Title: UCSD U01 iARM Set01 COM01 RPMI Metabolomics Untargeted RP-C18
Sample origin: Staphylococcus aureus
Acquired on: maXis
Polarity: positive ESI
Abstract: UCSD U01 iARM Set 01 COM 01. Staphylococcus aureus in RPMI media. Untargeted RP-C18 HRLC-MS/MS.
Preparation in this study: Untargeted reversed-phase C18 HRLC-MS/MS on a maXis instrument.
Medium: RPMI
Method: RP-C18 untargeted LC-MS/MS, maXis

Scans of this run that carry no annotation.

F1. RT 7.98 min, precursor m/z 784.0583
strong (>30%): 117.097 175.137
medium (5-30%): 81.037 99.086 115.078 157.105 186.128 233.180 255.160 291.217 313.204 487.322 505.340 563.375 661.460

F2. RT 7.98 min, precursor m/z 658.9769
strong (>30%): 157.128 245.116 429.282

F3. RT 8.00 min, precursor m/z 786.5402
strong (>30%): 786.541
medium (5-30%): 117.096 175.137
weak (<5%): 115.080 157.107 176.143 186.128 215.146 233.177 255.156 273.188 291.220 313.199 331.213 371.242 389.245 505.337 545.372 679.452 737.505

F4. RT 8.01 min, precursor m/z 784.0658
strong (>30%): 117.096 175.136 233.179
medium (5-30%): 99.086 115.080 186.129 215.146 291.219 371.244 389.252 447.294 505.345 563.375 719.521

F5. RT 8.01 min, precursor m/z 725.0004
strong (>30%): 87.049
medium (5-30%): 117.096 203.131 233.185 704.977 705.479

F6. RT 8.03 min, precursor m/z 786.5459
strong (>30%): 786.540
medium (5-30%): 117.097 157.106 175.137
weak (<5%): 115.079 186.127 215.151 231.158 233.178 273.192 371.239 389.250 447.290 563.382 622.427 662.444 737.489

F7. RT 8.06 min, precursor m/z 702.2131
strong (>30%): 223.067 285.012 299.064 355.072 356.071 359.030
medium (5-30%): 149.048 167.059 224.067 225.047 281.054 286.013 297.084 300.064 341.020 357.071 360.029 371.103 372.103 429.089 430.092 445.123

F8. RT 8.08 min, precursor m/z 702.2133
strong (>30%): 223.067 285.012 299.064 355.071 356.073 359.030
medium (5-30%): 73.053 149.050 167.059 225.045 281.053 297.085 300.064 301.063 341.020 357.069 360.031 361.027 371.103 372.104 429.090 430.090

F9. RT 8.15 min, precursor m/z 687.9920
strong (>30%): 117.096 157.127 233.177 313.197

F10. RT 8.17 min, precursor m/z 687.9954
strong (>30%): 117.095 157.123 175.132 313.205 355.070 686.450

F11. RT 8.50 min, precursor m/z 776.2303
strong (>30%): 223.067 299.064 355.072 356.073 359.031 371.103
medium (5-30%): 224.067 225.045 281.052 285.012 297.086 300.064 341.019 357.070 360.030 361.027 372.104 373.099 429.092 430.090 431.089 445.122

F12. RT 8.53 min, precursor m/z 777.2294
strong (>30%): 299.064 355.071 371.103
medium (5-30%): 149.050 167.056 223.066 225.048 281.053 285.011 297.085 300.067 341.020 356.071 357.069 359.029 360.033 361.026 372.103 373.091 429.089 430.089 445.121

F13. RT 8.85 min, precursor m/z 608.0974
strong (>30%): 117.095 175.138 184.893 216.926 313.205 605.357 605.422

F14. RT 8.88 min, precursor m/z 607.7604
strong (>30%): 117.096 176.070 389.253 429.281 487.321 505.342 604.421 605.413

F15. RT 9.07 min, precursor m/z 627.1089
strong (>30%): 624.036
medium (5-30%): 117.095 175.135 223.071 233.172 285.016 355.071 371.240 429.295 623.032 625.041

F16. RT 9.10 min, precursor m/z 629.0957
strong (>30%): 629.097
medium (5-30%): 117.094 175.137 313.208 331.211 355.074
weak (<5%): 176.072 186.129 191.081 225.048 299.067 356.070 359.028 371.242 389.250 487.352 621.414

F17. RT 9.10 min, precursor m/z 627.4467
strong (>30%): 117.095 175.137 355.074 542.008 624.037
medium (5-30%): 625.318

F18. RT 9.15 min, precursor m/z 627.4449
strong (>30%): 117.096 175.139 487.322 624.035 625.299
medium (5-30%): 331.208 355.074 359.031 389.251 390.251 409.266 495.268 496.835

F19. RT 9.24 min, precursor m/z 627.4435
strong (>30%): 117.096 223.067 299.067 355.073 624.035

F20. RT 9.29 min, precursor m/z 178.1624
strong (>30%): 149.124 178.162
medium (5-30%): 134.099 135.108 148.117
weak (<5%): 150.128

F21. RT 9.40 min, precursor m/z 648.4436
strong (>30%): 648.443
medium (5-30%): 117.095 175.138 186.126 233.178 646.426
weak (<5%): 157.105 313.202 331.211 380.251 389.251 429.286 487.336 646.926

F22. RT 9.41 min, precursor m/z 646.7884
strong (>30%): 117.096 175.135 186.129 233.178 313.201 447.292

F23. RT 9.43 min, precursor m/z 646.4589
strong (>30%): 117.095 186.128 233.180 496.344
medium (5-30%): 429.285 505.331

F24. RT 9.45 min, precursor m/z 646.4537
strong (>30%): 81.037 117.093 175.136 233.178 313.194 448.306 563.369

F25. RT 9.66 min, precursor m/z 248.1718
strong (>30%): 124.092
medium (5-30%): 107.065 125.094 148.091 165.118
weak (<5%): 83.067

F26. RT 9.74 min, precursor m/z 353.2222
strong (>30%): 148.092 230.143
medium (5-30%): 124.092 213.116 231.147
weak (<5%): 107.063
